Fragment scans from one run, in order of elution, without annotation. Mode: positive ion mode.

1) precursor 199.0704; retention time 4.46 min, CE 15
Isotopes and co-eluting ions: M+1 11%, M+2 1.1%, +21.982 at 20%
m=101.943 i=42, m=116.048 i=46, m=116.935 i=34, m=116.961 i=41, m=128.033 i=100, m=128.046 i=33, m=129.888 i=79, m=130.050 i=50, m=133.169 i=36, m=143.069 i=56

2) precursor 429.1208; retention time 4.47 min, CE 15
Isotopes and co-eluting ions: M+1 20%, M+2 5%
m=188.091 i=19, m=224.078 i=12, m=251.092 i=13, m=253.110 i=100, m=268.940 i=15, m=297.065 i=27, m=312.320 i=14, m=387.119 i=20, m=387.321 i=17, m=388.114 i=18

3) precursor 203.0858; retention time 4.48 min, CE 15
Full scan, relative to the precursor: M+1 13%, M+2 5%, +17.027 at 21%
m=105.058 i=63, m=114.003 i=56, m=116.962 i=100, m=125.857 i=29, m=129.056 i=29, m=139.059 i=37, m=144.942 i=41, m=160.070 i=43, m=163.056 i=75, m=188.085 i=90

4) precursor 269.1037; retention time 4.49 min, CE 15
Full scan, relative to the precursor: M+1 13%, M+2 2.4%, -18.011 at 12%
m=128.045 i=100, m=130.033 i=47, m=148.068 i=42, m=149.081 i=78, m=154.047 i=39, m=166.915 i=56, m=167.856 i=42, m=192.028 i=40, m=195.893 i=47, m=212.002 i=40

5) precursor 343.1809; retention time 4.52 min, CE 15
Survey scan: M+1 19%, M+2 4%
m=112.100 i=12, m=114.043 i=11, m=140.088 i=14, m=182.097 i=12, m=228.838 i=10, m=250.802 i=12, m=278.312 i=12, m=285.040 i=10, m=308.142 i=11, m=343.182 i=100

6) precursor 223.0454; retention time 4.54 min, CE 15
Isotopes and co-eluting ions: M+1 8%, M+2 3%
m=105.058 i=96, m=121.052 i=100, m=121.087 i=44, m=123.028 i=46, m=136.975 i=69, m=149.080 i=44, m=151.907 i=74, m=151.924 i=50, m=153.893 i=76, m=177.072 i=54

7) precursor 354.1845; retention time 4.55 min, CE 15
m=137.042 i=100, m=143.054 i=62, m=147.969 i=52, m=164.856 i=68, m=193.101 i=39, m=210.855 i=59, m=235.094 i=45, m=247.178 i=85, m=257.136 i=41, m=269.803 i=54

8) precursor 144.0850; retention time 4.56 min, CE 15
m=107.039 i=77, m=115.038 i=67, m=123.976 i=47, m=127.039 i=87, m=129.053 i=100

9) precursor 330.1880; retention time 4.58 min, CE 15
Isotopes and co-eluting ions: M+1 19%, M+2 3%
m=109.091 i=13, m=141.111 i=100, m=142.114 i=13, m=169.102 i=23, m=229.858 i=12, m=248.966 i=15, m=289.981 i=13, m=296.289 i=12, m=325.345 i=14, m=330.193 i=35

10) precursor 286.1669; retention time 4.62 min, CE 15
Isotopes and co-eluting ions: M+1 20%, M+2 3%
m=121.964 i=46, m=155.062 i=82, m=184.088 i=55, m=192.099 i=46, m=195.092 i=73, m=196.066 i=46, m=211.836 i=61, m=225.130 i=48, m=267.082 i=48, m=267.137 i=100

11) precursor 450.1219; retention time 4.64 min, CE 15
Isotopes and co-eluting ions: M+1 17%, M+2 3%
m=148.965 i=38, m=181.024 i=34, m=182.006 i=37, m=208.996 i=35, m=227.022 i=100, m=229.019 i=54, m=275.081 i=43, m=277.133 i=57, m=404.032 i=42, m=407.034 i=59

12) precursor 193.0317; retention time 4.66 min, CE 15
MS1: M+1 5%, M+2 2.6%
m=129.154 i=87, m=130.889 i=58, m=131.908 i=58, m=135.930 i=56, m=148.129 i=62, m=160.832 i=100, m=163.177 i=75, m=164.867 i=67, m=167.913 i=67, m=181.837 i=71

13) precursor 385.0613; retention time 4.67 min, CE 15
m=115.965 i=67, m=129.046 i=59, m=149.110 i=53, m=170.867 i=53, m=189.840 i=63, m=209.108 i=100, m=233.823 i=92, m=297.053 i=63, m=298.742 i=88, m=322.927 i=55

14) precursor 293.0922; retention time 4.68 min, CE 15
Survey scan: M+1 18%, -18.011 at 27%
m=111.027 i=79, m=133.080 i=60, m=152.040 i=100, m=171.053 i=52, m=182.074 i=60, m=183.093 i=69, m=187.081 i=51, m=192.884 i=51, m=207.033 i=71, m=219.970 i=63

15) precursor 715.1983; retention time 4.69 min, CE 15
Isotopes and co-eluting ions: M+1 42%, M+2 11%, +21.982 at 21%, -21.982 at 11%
m=279.047 i=28, m=326.075 i=32, m=340.979 i=48, m=346.985 i=31, m=346.992 i=31, m=364.896 i=50, m=369.091 i=100, m=387.002 i=47, m=457.926 i=30, m=592.693 i=30

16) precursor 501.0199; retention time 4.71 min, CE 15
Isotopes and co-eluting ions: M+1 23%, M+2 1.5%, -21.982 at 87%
m=211.100 i=4, m=271.893 i=6, m=325.017 i=100, m=326.014 i=5, m=326.019 i=10, m=398.427 i=6, m=418.764 i=6, m=425.267 i=5, m=442.485 i=5, m=501.019 i=39

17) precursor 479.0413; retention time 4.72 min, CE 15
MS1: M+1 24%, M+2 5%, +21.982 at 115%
m=117.015 i=7, m=145.006 i=10, m=149.036 i=6, m=152.994 i=83, m=153.998 i=9, m=177.027 i=57, m=178.029 i=4, m=179.006 i=14, m=303.038 i=100, m=304.042 i=20

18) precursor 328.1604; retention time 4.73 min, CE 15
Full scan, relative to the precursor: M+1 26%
m=137.038 i=25, m=149.107 i=24, m=161.059 i=62, m=171.086 i=26, m=173.968 i=24, m=181.035 i=24, m=195.042 i=27, m=207.067 i=27, m=209.839 i=100, m=228.852 i=34

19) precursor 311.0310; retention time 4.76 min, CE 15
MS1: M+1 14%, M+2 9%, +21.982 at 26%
m=107.085 i=21, m=108.044 i=27, m=109.983 i=18, m=153.056 i=20, m=156.008 i=15, m=156.078 i=100, m=173.058 i=35, m=209.875 i=23, m=218.835 i=16, m=227.884 i=25

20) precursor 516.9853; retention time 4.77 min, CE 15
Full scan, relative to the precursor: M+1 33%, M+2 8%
m=149.024 i=100, m=155.122 i=49, m=163.998 i=27, m=259.102 i=28, m=371.099 i=46, m=373.127 i=28, m=376.974 i=40, m=382.022 i=23, m=397.923 i=38, m=453.072 i=27

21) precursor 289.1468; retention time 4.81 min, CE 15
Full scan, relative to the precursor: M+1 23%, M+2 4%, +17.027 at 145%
m=107.048 i=73, m=117.969 i=59, m=130.077 i=61, m=133.062 i=45, m=133.100 i=100, m=139.865 i=43, m=147.082 i=57, m=147.116 i=41, m=185.094 i=59, m=213.971 i=47

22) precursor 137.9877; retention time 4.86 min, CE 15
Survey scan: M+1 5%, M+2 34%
m=115.008 i=86, m=115.055 i=100

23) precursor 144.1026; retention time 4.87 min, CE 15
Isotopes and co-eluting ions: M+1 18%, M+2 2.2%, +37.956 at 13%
m=102.014 i=31, m=105.073 i=26, m=117.068 i=26, m=142.074 i=24, m=144.104 i=100

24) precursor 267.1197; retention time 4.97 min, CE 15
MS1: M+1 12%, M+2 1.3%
m=105.034 i=27, m=117.037 i=24, m=147.119 i=23, m=153.017 i=35, m=165.021 i=27, m=170.002 i=50, m=191.052 i=24, m=242.058 i=25, m=267.117 i=62, m=267.123 i=100

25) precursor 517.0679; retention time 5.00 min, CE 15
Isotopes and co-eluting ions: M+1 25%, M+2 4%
m=173.999 i=38, m=225.024 i=95, m=246.073 i=43, m=273.095 i=55, m=306.019 i=59, m=310.847 i=66, m=340.003 i=45, m=341.199 i=79, m=446.686 i=100, m=508.212 i=39

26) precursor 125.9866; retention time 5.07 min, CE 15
m=102.048 i=100, m=118.846 i=89

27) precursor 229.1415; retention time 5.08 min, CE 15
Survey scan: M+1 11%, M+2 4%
m=133.981 i=34, m=142.088 i=52, m=150.914 i=44, m=155.087 i=31, m=172.172 i=68, m=174.004 i=45, m=180.089 i=30, m=197.995 i=55, m=209.873 i=28, m=229.142 i=100

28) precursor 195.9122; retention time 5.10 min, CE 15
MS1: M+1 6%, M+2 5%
m=113.964 i=100, m=114.984 i=21, m=118.923 i=16, m=167.087 i=40

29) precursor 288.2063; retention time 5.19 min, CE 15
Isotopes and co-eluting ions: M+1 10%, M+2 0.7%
m=126.099 i=20, m=144.104 i=100, m=145.106 i=65, m=201.889 i=25, m=215.145 i=19, m=227.129 i=27, m=247.129 i=30, m=255.905 i=19, m=266.142 i=23, m=288.208 i=73

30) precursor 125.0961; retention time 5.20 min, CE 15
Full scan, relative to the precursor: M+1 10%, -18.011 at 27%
m=125.071 i=100

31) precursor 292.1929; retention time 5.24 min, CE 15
m=112.990 i=82, m=130.912 i=71, m=133.062 i=100, m=135.115 i=84, m=161.095 i=66, m=203.111 i=100, m=210.035 i=87, m=227.068 i=92, m=229.068 i=74, m=230.979 i=84

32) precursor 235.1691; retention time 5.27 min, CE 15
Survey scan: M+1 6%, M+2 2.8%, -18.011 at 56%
m=105.068 i=46, m=121.064 i=73, m=133.911 i=100, m=134.891 i=76, m=135.084 i=53, m=144.866 i=61, m=149.907 i=78, m=150.914 i=90, m=171.115 i=47, m=178.010 i=47

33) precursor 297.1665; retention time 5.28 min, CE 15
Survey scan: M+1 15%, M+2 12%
m=122.974 i=48, m=132.900 i=72, m=138.985 i=100, m=146.875 i=72, m=176.014 i=57, m=194.929 i=72, m=194.944 i=61, m=195.070 i=48, m=220.881 i=69, m=280.801 i=76

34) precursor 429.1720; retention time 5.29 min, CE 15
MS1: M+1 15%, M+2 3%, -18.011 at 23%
m=137.987 i=57, m=197.135 i=49, m=206.826 i=51, m=209.086 i=75, m=224.153 i=66, m=252.079 i=68, m=257.150 i=86, m=305.069 i=100, m=375.912 i=62, m=393.349 i=58

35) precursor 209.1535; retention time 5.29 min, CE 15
m=104.061 i=31, m=117.070 i=22, m=118.920 i=24, m=151.911 i=33, m=159.050 i=100, m=165.127 i=22, m=167.084 i=22, m=167.918 i=40, m=209.156 i=48

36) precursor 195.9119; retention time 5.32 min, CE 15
m=111.032 i=100, m=115.053 i=30, m=119.085 i=31, m=144.964 i=45, m=145.012 i=37, m=156.957 i=88, m=177.055 i=71

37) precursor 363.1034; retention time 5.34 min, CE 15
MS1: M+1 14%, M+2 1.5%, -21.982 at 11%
m=115.055 i=49, m=149.904 i=53, m=160.074 i=96, m=175.991 i=68, m=185.064 i=100, m=237.018 i=64, m=295.201 i=47, m=311.799 i=49, m=313.111 i=72, m=347.153 i=64

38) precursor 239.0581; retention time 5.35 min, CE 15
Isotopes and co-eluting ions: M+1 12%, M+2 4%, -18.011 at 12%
m=125.060 i=55, m=128.062 i=44, m=150.914 i=55, m=152.063 i=85, m=160.991 i=100, m=161.993 i=55, m=183.033 i=79, m=188.016 i=83, m=203.003 i=74, m=205.100 i=70

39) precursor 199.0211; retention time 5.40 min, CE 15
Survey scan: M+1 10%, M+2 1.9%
m=116.928 i=80, m=117.935 i=64, m=154.065 i=82, m=156.096 i=64, m=162.069 i=50, m=171.082 i=46, m=178.936 i=64, m=183.080 i=58, m=186.070 i=60, m=197.060 i=100

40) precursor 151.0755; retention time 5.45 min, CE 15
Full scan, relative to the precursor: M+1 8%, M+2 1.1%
m=103.056 i=29, m=103.096 i=23, m=107.049 i=35, m=110.039 i=19, m=115.858 i=31, m=123.079 i=49, m=124.849 i=71, m=126.128 i=32, m=148.956 i=23, m=151.073 i=100

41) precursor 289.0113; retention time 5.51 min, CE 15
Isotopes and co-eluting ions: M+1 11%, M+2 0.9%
m=108.876 i=79, m=118.078 i=51, m=119.019 i=45, m=145.091 i=66, m=176.965 i=64, m=183.995 i=100, m=185.132 i=46, m=188.016 i=43, m=191.937 i=59, m=252.134 i=46

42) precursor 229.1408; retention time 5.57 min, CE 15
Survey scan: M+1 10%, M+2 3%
m=109.100 i=100, m=110.010 i=56, m=116.061 i=58, m=132.905 i=98, m=146.932 i=46, m=147.987 i=45, m=150.915 i=83, m=154.081 i=79, m=182.065 i=48, m=229.141 i=73

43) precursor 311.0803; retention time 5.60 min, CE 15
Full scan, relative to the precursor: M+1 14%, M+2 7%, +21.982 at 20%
m=108.045 i=70, m=132.907 i=36, m=156.073 i=53, m=156.078 i=100, m=173.055 i=63, m=196.121 i=39, m=209.874 i=65, m=213.061 i=97, m=230.079 i=44, m=311.085 i=75

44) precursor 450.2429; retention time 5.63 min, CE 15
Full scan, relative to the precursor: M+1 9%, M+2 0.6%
m=100.099 i=76, m=187.151 i=44, m=226.120 i=48, m=236.094 i=48, m=275.164 i=100, m=277.063 i=83, m=330.121 i=72, m=413.257 i=51, m=433.225 i=51, m=450.238 i=66

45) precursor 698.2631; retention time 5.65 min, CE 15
m=164.093 i=56, m=270.291 i=56, m=389.161 i=51, m=621.296 i=61, m=638.034 i=48, m=639.736 i=100, m=643.999 i=93, m=673.499 i=53, m=693.761 i=61, m=698.263 i=52

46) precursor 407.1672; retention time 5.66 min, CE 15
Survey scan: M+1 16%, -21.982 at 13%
m=126.971 i=52, m=128.015 i=49, m=135.114 i=52, m=161.094 i=72, m=180.955 i=100, m=233.119 i=72, m=235.131 i=79, m=235.159 i=45, m=362.901 i=68, m=407.162 i=75

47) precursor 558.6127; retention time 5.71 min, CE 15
m=177.054 i=57, m=222.010 i=55, m=257.086 i=58, m=303.080 i=89, m=345.032 i=100, m=375.075 i=66, m=405.173 i=60, m=470.941 i=72, m=515.228 i=87, m=550.135 i=53

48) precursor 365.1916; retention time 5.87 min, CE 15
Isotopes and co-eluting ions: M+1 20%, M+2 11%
m=123.080 i=100, m=171.084 i=27, m=182.058 i=10, m=185.017 i=11, m=206.153 i=12, m=219.086 i=18, m=241.894 i=51, m=248.183 i=10, m=254.159 i=17, m=317.188 i=17

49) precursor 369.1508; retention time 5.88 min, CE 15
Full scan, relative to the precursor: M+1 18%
m=119.087 i=55, m=147.079 i=60, m=150.033 i=69, m=157.099 i=56, m=189.830 i=62, m=219.211 i=50, m=227.008 i=52, m=250.836 i=100, m=268.263 i=69, m=294.204 i=77

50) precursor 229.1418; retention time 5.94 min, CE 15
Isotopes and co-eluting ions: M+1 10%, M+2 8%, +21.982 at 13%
m=115.053 i=93, m=129.068 i=54, m=130.078 i=56, m=132.906 i=45, m=134.974 i=38, m=144.104 i=46, m=185.095 i=51, m=187.112 i=41, m=199.077 i=43, m=229.139 i=100

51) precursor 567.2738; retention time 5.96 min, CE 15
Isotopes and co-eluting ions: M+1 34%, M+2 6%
m=255.976 i=45, m=314.076 i=23, m=359.070 i=54, m=359.077 i=25, m=360.078 i=58, m=390.121 i=100, m=390.132 i=44, m=391.126 i=84, m=392.244 i=25, m=533.616 i=35

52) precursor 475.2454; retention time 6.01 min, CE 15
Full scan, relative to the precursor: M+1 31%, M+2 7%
m=110.058 i=7, m=223.078 i=6, m=243.063 i=6, m=275.057 i=3, m=285.068 i=4, m=285.082 i=3, m=301.100 i=100, m=302.099 i=7, m=303.049 i=5, m=430.020 i=4

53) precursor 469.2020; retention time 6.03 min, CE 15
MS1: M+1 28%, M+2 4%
m=107.072 i=29, m=165.070 i=100, m=185.067 i=36, m=185.993 i=40, m=235.073 i=51, m=253.078 i=33, m=295.149 i=69, m=323.160 i=34, m=384.774 i=37, m=442.113 i=46

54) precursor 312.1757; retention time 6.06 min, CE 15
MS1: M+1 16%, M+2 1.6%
m=105.056 i=3, m=123.101 i=86, m=124.104 i=10, m=133.084 i=4, m=144.084 i=17, m=151.092 i=10, m=169.100 i=2, m=253.110 i=27, m=254.113 i=5, m=312.176 i=100

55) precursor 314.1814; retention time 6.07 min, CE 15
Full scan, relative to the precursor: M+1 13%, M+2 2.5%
m=106.060 i=8, m=123.101 i=100, m=124.105 i=91, m=144.084 i=20, m=145.087 i=8, m=151.093 i=8, m=152.095 i=7, m=254.111 i=26, m=254.117 i=9, m=314.181 i=46

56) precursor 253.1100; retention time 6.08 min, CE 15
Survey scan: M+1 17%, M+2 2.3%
m=105.057 i=68, m=124.895 i=67, m=131.068 i=80, m=147.980 i=62, m=150.896 i=68, m=157.049 i=77, m=174.942 i=70, m=197.110 i=63, m=213.044 i=77, m=238.080 i=100

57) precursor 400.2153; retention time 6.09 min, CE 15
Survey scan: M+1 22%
m=148.058 i=14, m=163.130 i=12, m=166.987 i=12, m=190.167 i=11, m=269.042 i=12, m=270.072 i=9, m=276.052 i=9, m=320.081 i=100, m=321.083 i=10, m=371.090 i=15

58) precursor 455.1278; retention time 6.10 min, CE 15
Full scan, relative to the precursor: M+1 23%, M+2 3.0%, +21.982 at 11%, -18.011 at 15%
m=207.952 i=5, m=234.963 i=4, m=279.119 i=100, m=279.152 i=8, m=279.157 i=11, m=280.123 i=11, m=280.156 i=5, m=281.126 i=6, m=455.123 i=6, m=455.134 i=5

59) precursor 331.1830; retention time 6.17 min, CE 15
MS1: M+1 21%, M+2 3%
m=117.024 i=48, m=119.039 i=61, m=161.034 i=68, m=169.033 i=44, m=183.045 i=44, m=184.010 i=45, m=187.038 i=58, m=201.045 i=61, m=253.092 i=100, m=271.094 i=64

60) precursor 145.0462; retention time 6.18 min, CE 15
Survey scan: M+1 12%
m=105.027 i=25, m=115.009 i=100, m=116.015 i=44, m=127.003 i=21

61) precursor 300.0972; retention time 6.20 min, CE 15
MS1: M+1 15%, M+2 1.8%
m=105.029 i=9, m=111.073 i=11, m=119.866 i=18, m=121.053 i=17, m=129.027 i=7, m=139.056 i=32, m=140.059 i=13, m=144.046 i=46, m=241.046 i=23, m=300.096 i=100

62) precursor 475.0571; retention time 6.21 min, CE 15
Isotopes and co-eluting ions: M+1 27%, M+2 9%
m=121.979 i=9, m=123.068 i=4, m=130.035 i=7, m=144.045 i=9, m=151.052 i=6, m=169.054 i=7, m=253.042 i=22, m=256.051 i=7, m=298.083 i=6, m=475.058 i=100

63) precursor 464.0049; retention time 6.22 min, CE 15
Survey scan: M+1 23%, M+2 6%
m=187.976 i=9, m=202.989 i=64, m=203.992 i=12, m=204.908 i=91, m=252.978 i=8, m=255.108 i=10, m=288.046 i=100, m=288.977 i=8, m=289.050 i=17, m=449.970 i=7

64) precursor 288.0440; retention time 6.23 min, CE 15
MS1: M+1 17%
m=103.011 i=52, m=116.954 i=63, m=140.965 i=58, m=144.046 i=62, m=150.906 i=62, m=154.014 i=68, m=198.050 i=75, m=202.975 i=80, m=204.941 i=60, m=243.024 i=100

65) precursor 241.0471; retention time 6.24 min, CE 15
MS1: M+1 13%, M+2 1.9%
m=109.043 i=82, m=120.048 i=56, m=144.003 i=56, m=155.027 i=75, m=169.039 i=100, m=170.001 i=52, m=171.025 i=59, m=172.009 i=57, m=181.033 i=66, m=192.019 i=52

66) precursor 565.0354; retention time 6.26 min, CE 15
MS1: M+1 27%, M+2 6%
m=389.074 i=70, m=390.076 i=10, m=390.084 i=4, m=391.078 i=3, m=565.036 i=100

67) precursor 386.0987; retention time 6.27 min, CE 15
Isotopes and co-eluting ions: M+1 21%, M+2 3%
m=111.000 i=12, m=119.038 i=11, m=137.042 i=10, m=161.068 i=30, m=162.072 i=12, m=171.049 i=17, m=237.904 i=11, m=248.890 i=14, m=296.956 i=19, m=386.098 i=100

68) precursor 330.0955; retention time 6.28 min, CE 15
m=119.038 i=77, m=145.043 i=51, m=153.010 i=52, m=159.018 i=73, m=168.024 i=46, m=181.031 i=74, m=197.052 i=47, m=243.079 i=59, m=253.223 i=100, m=330.098 i=46

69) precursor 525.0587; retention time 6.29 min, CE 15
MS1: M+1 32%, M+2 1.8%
m=144.047 i=22, m=159.055 i=23, m=187.069 i=22, m=297.102 i=38, m=315.104 i=42, m=333.109 i=100, m=348.075 i=76, m=348.081 i=59, m=349.084 i=34, m=351.073 i=78

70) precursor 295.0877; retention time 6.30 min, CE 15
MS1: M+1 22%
m=110.932 i=57, m=129.998 i=74, m=142.020 i=63, m=145.004 i=52, m=155.025 i=45, m=157.039 i=100, m=189.018 i=81, m=220.046 i=46, m=238.023 i=48, m=264.084 i=61

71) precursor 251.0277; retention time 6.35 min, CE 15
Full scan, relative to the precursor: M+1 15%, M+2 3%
m=105.030 i=26, m=129.019 i=100, m=132.851 i=21, m=141.014 i=36, m=143.029 i=21, m=149.038 i=26, m=167.019 i=31, m=197.053 i=40, m=209.045 i=21, m=240.059 i=34

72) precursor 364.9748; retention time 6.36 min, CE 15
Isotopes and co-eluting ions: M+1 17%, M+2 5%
m=115.009 i=13, m=137.004 i=31, m=151.042 i=11, m=202.990 i=100, m=206.982 i=15, m=214.901 i=14, m=288.044 i=38, m=299.064 i=10, m=329.961 i=10, m=350.063 i=21

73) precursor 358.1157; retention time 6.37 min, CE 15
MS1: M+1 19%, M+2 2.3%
m=105.027 i=5, m=119.039 i=6, m=124.037 i=5, m=137.079 i=10, m=144.043 i=13, m=179.070 i=8, m=182.956 i=7, m=284.068 i=6, m=316.114 i=5, m=358.116 i=100

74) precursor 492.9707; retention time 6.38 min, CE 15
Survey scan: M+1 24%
m=188.937 i=32, m=188.943 i=43, m=281.311 i=45, m=314.993 i=25, m=315.999 i=59, m=317.003 i=58, m=317.008 i=100, m=364.905 i=22, m=414.173 i=75, m=492.968 i=42

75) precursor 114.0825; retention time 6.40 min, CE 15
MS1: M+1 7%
m=105.145 i=70, m=106.045 i=73, m=108.137 i=89, m=111.996 i=100

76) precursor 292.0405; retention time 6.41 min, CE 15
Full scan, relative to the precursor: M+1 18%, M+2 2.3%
m=107.043 i=41, m=135.060 i=42, m=149.002 i=60, m=163.007 i=62, m=164.954 i=39, m=179.105 i=33, m=186.019 i=32, m=255.008 i=32, m=275.051 i=50, m=279.942 i=100

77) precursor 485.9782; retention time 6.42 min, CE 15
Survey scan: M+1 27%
m=157.002 i=10, m=162.049 i=100, m=196.979 i=12, m=228.992 i=25, m=285.016 i=19, m=310.019 i=20, m=327.008 i=10, m=411.348 i=12, m=428.993 i=10, m=469.974 i=9

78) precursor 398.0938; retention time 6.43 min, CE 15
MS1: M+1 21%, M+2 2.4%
m=111.000 i=18, m=111.049 i=20, m=121.055 i=18, m=127.964 i=20, m=136.065 i=19, m=173.063 i=18, m=185.062 i=23, m=193.008 i=100, m=223.076 i=41, m=357.982 i=18

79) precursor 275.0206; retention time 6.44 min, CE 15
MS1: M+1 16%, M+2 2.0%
m=122.994 i=78, m=132.851 i=100, m=132.966 i=35, m=133.860 i=33, m=138.035 i=27, m=143.031 i=27, m=150.854 i=35, m=151.056 i=38, m=194.959 i=29, m=200.970 i=41

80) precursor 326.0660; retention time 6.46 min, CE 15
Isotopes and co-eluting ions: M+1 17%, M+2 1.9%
m=108.985 i=7, m=144.045 i=3, m=165.025 i=100, m=166.028 i=11, m=180.900 i=4, m=183.029 i=76, m=184.032 i=10, m=267.016 i=10, m=326.066 i=9

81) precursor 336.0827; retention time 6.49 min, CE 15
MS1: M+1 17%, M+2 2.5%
m=105.030 i=67, m=115.011 i=10, m=129.021 i=11, m=133.050 i=36, m=144.047 i=16, m=147.057 i=11, m=147.062 i=32, m=175.045 i=12, m=190.023 i=12, m=336.087 i=100

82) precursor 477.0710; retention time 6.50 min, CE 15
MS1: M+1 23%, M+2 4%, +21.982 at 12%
m=125.014 i=16, m=144.046 i=14, m=171.074 i=19, m=174.971 i=38, m=175.973 i=12, m=186.061 i=12, m=232.048 i=13, m=255.059 i=20, m=300.041 i=11, m=477.077 i=100

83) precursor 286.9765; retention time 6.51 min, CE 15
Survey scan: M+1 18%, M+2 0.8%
m=109.058 i=79, m=133.013 i=68, m=143.027 i=85, m=145.045 i=79, m=147.024 i=56, m=155.935 i=56, m=187.001 i=86, m=215.146 i=70, m=215.863 i=59, m=229.072 i=100

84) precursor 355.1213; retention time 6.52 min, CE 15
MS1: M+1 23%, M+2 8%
m=107.043 i=30, m=109.059 i=13, m=129.029 i=13, m=135.065 i=100, m=136.067 i=7, m=144.047 i=29, m=153.070 i=16, m=188.983 i=8, m=195.063 i=11, m=337.121 i=8

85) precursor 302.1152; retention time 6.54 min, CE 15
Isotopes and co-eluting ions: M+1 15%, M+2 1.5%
m=103.036 i=2, m=123.069 i=10, m=129.028 i=3, m=141.075 i=2, m=144.047 i=30, m=159.077 i=2, m=178.788 i=2, m=243.064 i=36, m=244.069 i=4, m=302.114 i=100

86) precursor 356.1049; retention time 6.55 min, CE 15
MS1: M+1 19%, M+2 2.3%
m=107.045 i=12, m=109.060 i=9, m=133.049 i=7, m=135.064 i=94, m=144.046 i=18, m=153.069 i=8, m=159.961 i=8, m=188.980 i=10, m=274.037 i=11, m=356.104 i=100

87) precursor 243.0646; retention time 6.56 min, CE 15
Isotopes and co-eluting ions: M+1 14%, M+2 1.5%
m=123.038 i=29, m=128.011 i=26, m=135.027 i=100, m=137.006 i=21, m=140.901 i=31, m=148.004 i=52, m=171.039 i=24, m=186.932 i=21, m=215.987 i=20, m=229.992 i=22

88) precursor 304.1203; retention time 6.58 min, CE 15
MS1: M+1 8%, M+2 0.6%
m=111.039 i=25, m=122.998 i=100, m=125.976 i=48, m=131.003 i=25, m=155.026 i=30, m=165.004 i=23, m=170.962 i=22, m=173.061 i=28, m=186.984 i=22, m=246.970 i=21

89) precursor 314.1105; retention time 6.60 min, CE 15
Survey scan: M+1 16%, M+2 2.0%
m=109.058 i=22, m=109.062 i=5, m=135.067 i=6, m=144.048 i=30, m=153.068 i=11, m=154.070 i=6, m=162.048 i=5, m=255.060 i=14, m=275.114 i=10, m=314.111 i=100

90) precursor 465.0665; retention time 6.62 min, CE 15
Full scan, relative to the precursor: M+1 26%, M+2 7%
m=105.031 i=19, m=131.035 i=13, m=187.035 i=9, m=199.965 i=9, m=289.029 i=100, m=289.106 i=25, m=290.035 i=18, m=290.109 i=10, m=356.130 i=41, m=465.066 i=24

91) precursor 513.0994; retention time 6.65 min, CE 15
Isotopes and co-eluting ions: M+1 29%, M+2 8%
m=153.803 i=38, m=189.165 i=46, m=235.107 i=51, m=273.118 i=100, m=297.138 i=51, m=297.907 i=65, m=300.239 i=33, m=336.159 i=55, m=339.254 i=58, m=399.745 i=33

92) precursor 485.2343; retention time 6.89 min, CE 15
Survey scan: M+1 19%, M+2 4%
m=125.980 i=7, m=154.980 i=6, m=273.175 i=6, m=309.201 i=100, m=310.206 i=28, m=336.279 i=6, m=339.738 i=6, m=361.082 i=5, m=399.141 i=8, m=426.207 i=8

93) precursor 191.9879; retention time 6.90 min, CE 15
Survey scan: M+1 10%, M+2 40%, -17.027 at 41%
m=138.068 i=36, m=172.054 i=41, m=176.059 i=100, m=180.094 i=72, m=189.025 i=36

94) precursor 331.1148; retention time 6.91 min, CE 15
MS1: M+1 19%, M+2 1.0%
m=120.083 i=100, m=156.098 i=59, m=184.126 i=72, m=185.132 i=69, m=195.115 i=69, m=209.132 i=76, m=210.135 i=67, m=228.150 i=85, m=286.149 i=59, m=288.087 i=91

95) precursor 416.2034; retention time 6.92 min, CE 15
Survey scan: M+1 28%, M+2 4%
m=131.084 i=49, m=155.076 i=88, m=162.055 i=45, m=166.936 i=57, m=232.181 i=85, m=239.166 i=100, m=243.910 i=49, m=301.859 i=49, m=340.272 i=82, m=377.153 i=60

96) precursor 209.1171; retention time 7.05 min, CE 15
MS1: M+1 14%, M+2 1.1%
m=104.960 i=90, m=130.079 i=93, m=135.045 i=90, m=139.042 i=70, m=143.083 i=73, m=153.060 i=63, m=156.972 i=67, m=165.070 i=70, m=169.090 i=100, m=180.085 i=80

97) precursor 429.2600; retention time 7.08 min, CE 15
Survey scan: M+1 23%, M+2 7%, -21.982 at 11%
m=145.102 i=6, m=151.043 i=6, m=240.131 i=5, m=253.770 i=4, m=269.186 i=6, m=281.808 i=5, m=359.144 i=4, m=370.151 i=4, m=423.441 i=4, m=429.260 i=100

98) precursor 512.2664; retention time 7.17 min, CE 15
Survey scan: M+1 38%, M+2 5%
m=119.083 i=52, m=126.948 i=41, m=147.118 i=51, m=161.136 i=45, m=234.023 i=100, m=285.255 i=48, m=319.159 i=42, m=337.237 i=60, m=390.081 i=41, m=472.299 i=44

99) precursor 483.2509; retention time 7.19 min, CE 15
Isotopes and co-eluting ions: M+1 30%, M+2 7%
m=162.113 i=100, m=163.144 i=42, m=167.794 i=48, m=198.054 i=55, m=249.149 i=42, m=269.145 i=42, m=290.152 i=52, m=309.140 i=84, m=413.352 i=97, m=467.283 i=43

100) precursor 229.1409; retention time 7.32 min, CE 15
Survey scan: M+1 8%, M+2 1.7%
m=106.910 i=58, m=121.012 i=75, m=130.965 i=64, m=131.060 i=100, m=131.075 i=53, m=132.903 i=72, m=153.069 i=67, m=187.148 i=64, m=212.068 i=56, m=212.238 i=78

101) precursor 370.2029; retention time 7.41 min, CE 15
m=122.089 i=37, m=213.086 i=35, m=276.198 i=37, m=294.067 i=43, m=304.083 i=39, m=310.178 i=42, m=310.188 i=100, m=320.879 i=30, m=341.205 i=32, m=342.866 i=29

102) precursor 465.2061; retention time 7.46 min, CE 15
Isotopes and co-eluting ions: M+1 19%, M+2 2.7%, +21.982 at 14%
m=106.077 i=100, m=121.064 i=59, m=165.101 i=49, m=217.125 i=67, m=289.175 i=62, m=291.240 i=67, m=334.996 i=74, m=366.811 i=59, m=404.262 i=59, m=451.240 i=51

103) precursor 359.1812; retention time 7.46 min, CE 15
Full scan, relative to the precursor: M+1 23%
m=105.068 i=62, m=125.059 i=78, m=128.063 i=46, m=131.052 i=44, m=156.063 i=100, m=163.028 i=58, m=184.127 i=48, m=251.842 i=70, m=298.222 i=44, m=321.263 i=48

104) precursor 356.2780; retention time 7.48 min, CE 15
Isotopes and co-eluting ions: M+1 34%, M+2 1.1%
m=106.134 i=59, m=108.062 i=65, m=153.025 i=56, m=154.154 i=72, m=166.122 i=59, m=175.987 i=69, m=219.052 i=100, m=273.237 i=59, m=309.080 i=81, m=310.802 i=83

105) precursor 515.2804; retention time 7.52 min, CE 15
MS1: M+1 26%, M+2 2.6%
m=184.182 i=40, m=184.886 i=31, m=213.871 i=32, m=329.103 i=32, m=339.187 i=100, m=339.193 i=35, m=354.941 i=44, m=419.172 i=35, m=473.705 i=50, m=478.770 i=37

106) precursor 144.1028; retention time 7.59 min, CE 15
m=103.955 i=100

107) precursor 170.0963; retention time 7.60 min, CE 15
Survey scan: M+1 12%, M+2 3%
m=140.059 i=100

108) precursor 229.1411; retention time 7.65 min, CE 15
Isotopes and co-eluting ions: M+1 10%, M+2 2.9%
m=124.004 i=76, m=148.989 i=50, m=152.061 i=58, m=169.019 i=74, m=170.168 i=82, m=185.079 i=52, m=198.002 i=68, m=227.052 i=100, m=229.138 i=94, m=229.144 i=65

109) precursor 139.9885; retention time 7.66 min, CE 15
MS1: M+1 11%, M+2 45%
m=128.062 i=100

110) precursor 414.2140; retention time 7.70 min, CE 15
m=100.979 i=61, m=123.084 i=87, m=163.142 i=61, m=171.116 i=63, m=199.808 i=80, m=214.168 i=80, m=218.042 i=74, m=281.687 i=65, m=285.139 i=70, m=414.208 i=100

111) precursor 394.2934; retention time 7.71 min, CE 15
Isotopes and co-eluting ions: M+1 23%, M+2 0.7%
m=117.070 i=96, m=229.839 i=61, m=274.880 i=100, m=297.303 i=58, m=349.028 i=77, m=354.985 i=100, m=394.297 i=87

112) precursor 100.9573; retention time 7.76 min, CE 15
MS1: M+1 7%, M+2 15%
m=100.680 i=100, m=101.340 i=71

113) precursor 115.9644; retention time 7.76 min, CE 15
m=110.265 i=100

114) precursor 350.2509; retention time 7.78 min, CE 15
m=115.059 i=21, m=116.097 i=29, m=138.053 i=27, m=175.059 i=100, m=213.136 i=22, m=231.775 i=21, m=236.234 i=20, m=299.777 i=25, m=316.907 i=21, m=346.099 i=44

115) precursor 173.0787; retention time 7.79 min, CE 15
m=117.045 i=41, m=121.031 i=23, m=130.063 i=100, m=134.067 i=28, m=144.078 i=26, m=157.091 i=61, m=158.088 i=23, m=161.074 i=54, m=167.992 i=58

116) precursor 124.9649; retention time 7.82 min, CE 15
m=104.837 i=100

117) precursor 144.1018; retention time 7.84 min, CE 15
m=128.063 i=67, m=128.909 i=87, m=144.104 i=100

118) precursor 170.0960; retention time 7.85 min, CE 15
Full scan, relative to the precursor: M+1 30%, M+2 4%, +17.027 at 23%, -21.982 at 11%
m=157.104 i=100, m=158.093 i=61

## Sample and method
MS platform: Waters SYNAPT G2-S
